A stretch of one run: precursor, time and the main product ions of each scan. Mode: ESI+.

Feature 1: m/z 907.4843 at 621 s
strong (>30%): 103.0757
medium (5-30%): 225.0426 147.1014 147.0470 133.0858 95.0163 89.0601
weak (<5%): 299.0618 104.0791 91.0580

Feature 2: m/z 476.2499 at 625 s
strong (>30%): 433.2065 200.2402 155.0702
medium (5-30%): 434.2090 217.1103 201.2438 200.2196 173.0814 156.0755 111.0457

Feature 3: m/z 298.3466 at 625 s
strong (>30%): 298.3464
medium (5-30%): 186.2215
weak (<5%): 187.2248 102.1281

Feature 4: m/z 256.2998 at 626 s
strong (>30%): 256.2995
medium (5-30%): 144.1746
weak (<5%): 186.2216 145.1780

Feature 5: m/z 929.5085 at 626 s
strong (>30%): 103.0757
medium (5-30%): 225.0429 147.1014 147.0472 133.0858 95.0163 89.0611
weak (<5%): 299.0621 104.0791 91.0579

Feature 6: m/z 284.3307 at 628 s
strong (>30%): 284.3306
medium (5-30%): 186.2215
weak (<5%): 261.8946 233.9034 187.2250 172.2083 136.0885 110.0727 102.1292 99.0819

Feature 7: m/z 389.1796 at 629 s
strong (>30%): 389.1798 173.0808 155.0701 149.0232
medium (5-30%): 217.1068 167.0336 156.0736 129.0545 111.0443 83.0497

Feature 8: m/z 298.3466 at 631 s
strong (>30%): 298.3465
medium (5-30%): 186.2215
weak (<5%): 187.2250 102.1281

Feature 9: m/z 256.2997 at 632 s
strong (>30%): 256.2994
medium (5-30%): 144.1745
weak (<5%): 186.2216 145.1779

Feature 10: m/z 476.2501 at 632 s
strong (>30%): 433.2062 200.2370 155.0722
medium (5-30%): 434.2183 389.1877 217.1099 201.2439 173.0832 111.0457
weak (<5%): 156.0757

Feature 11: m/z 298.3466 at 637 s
strong (>30%): 298.3464
medium (5-30%): 186.2215
weak (<5%): 187.2248 102.1280

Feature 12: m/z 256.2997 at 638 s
strong (>30%): 256.2995
medium (5-30%): 144.1746
weak (<5%): 186.2213 145.1781

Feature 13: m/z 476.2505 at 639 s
strong (>30%): 433.2072 200.2371 155.0702
medium (5-30%): 434.2185 389.1860 217.1076 201.2439 173.0834 156.0756 111.0457

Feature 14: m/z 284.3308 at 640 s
strong (>30%): 284.3307
medium (5-30%): 186.2216
weak (<5%): 261.8950 233.9035 202.1116 187.2250 172.2080 110.0728 102.1291 99.0808

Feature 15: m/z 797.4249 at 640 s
strong (>30%): 103.0757
medium (5-30%): 299.0625 225.0424 147.1014 147.0491 133.0876 95.0164 89.0602
weak (<5%): 104.0802 91.0579

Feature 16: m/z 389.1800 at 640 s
strong (>30%): 389.1796 173.0808 155.0702 149.0233
medium (5-30%): 217.1068 167.0338 156.0735 129.0546 111.0443 83.0497

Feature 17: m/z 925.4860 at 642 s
strong (>30%): 103.0757
medium (5-30%): 299.0667 225.0429 147.1015 147.0472 133.0861 104.0802 95.0164 89.0602
weak (<5%): 91.0579

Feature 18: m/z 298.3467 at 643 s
strong (>30%): 298.3464
medium (5-30%): 186.2215
weak (<5%): 214.2527 187.2248 102.1280

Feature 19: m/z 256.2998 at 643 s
strong (>30%): 256.2995
medium (5-30%): 144.1746
weak (<5%): 186.2218 145.1780

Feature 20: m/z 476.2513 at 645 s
strong (>30%): 433.2068 200.2371 155.0702
medium (5-30%): 434.2105 389.1874 217.1067 201.2438 173.0832
weak (<5%): 130.1599 111.0450

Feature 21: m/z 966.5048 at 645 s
strong (>30%): 103.0757
medium (5-30%): 225.0458 147.1034 147.0492 133.0874 104.0804 95.0171 89.0603
weak (<5%): 299.0635 87.0450

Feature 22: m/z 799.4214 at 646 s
strong (>30%): 103.0757
medium (5-30%): 225.0460 147.1015 95.0173 89.0602
weak (<5%): 147.0488 133.0874 87.0449

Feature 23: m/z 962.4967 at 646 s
strong (>30%): 103.0757
medium (5-30%): 225.0460 147.1034 95.0174 89.0603
weak (<5%): 147.0492 104.0797

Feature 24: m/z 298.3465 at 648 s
strong (>30%): 298.3463
medium (5-30%): 186.2215
weak (<5%): 214.2523 187.2248 184.8891 102.1280

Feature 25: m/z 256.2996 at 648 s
strong (>30%): 256.2996
medium (5-30%): 144.1746
weak (<5%): 186.2222 145.1781

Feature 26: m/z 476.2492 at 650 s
strong (>30%): 433.2060 201.2408 200.2372 155.0701
medium (5-30%): 434.2165 217.1086 184.8910 173.0827 90.9780
weak (<5%): 127.0760

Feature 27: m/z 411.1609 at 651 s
strong (>30%): 411.1620
weak (<5%): 301.1458 300.2944 240.2714 184.8910 158.9664 140.0697 119.8355 107.9679 90.9773

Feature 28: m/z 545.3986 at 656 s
strong (>30%): 270.3149 200.2371
medium (5-30%): 271.3234 201.2406

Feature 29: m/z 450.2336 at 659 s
strong (>30%): 433.2066 155.0702
medium (5-30%): 434.2101 389.1804 217.1070 173.0808 156.0736 111.0443
weak (<5%): 435.2114 83.0497

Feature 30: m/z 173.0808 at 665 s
strong (>30%): 173.0835 155.0726 150.0165 149.9427 148.9793 128.1453 114.0931 111.0459
medium (5-30%): 130.9683 129.0566

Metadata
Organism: Homo sapiens
Acquired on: Q Exactive
Preparation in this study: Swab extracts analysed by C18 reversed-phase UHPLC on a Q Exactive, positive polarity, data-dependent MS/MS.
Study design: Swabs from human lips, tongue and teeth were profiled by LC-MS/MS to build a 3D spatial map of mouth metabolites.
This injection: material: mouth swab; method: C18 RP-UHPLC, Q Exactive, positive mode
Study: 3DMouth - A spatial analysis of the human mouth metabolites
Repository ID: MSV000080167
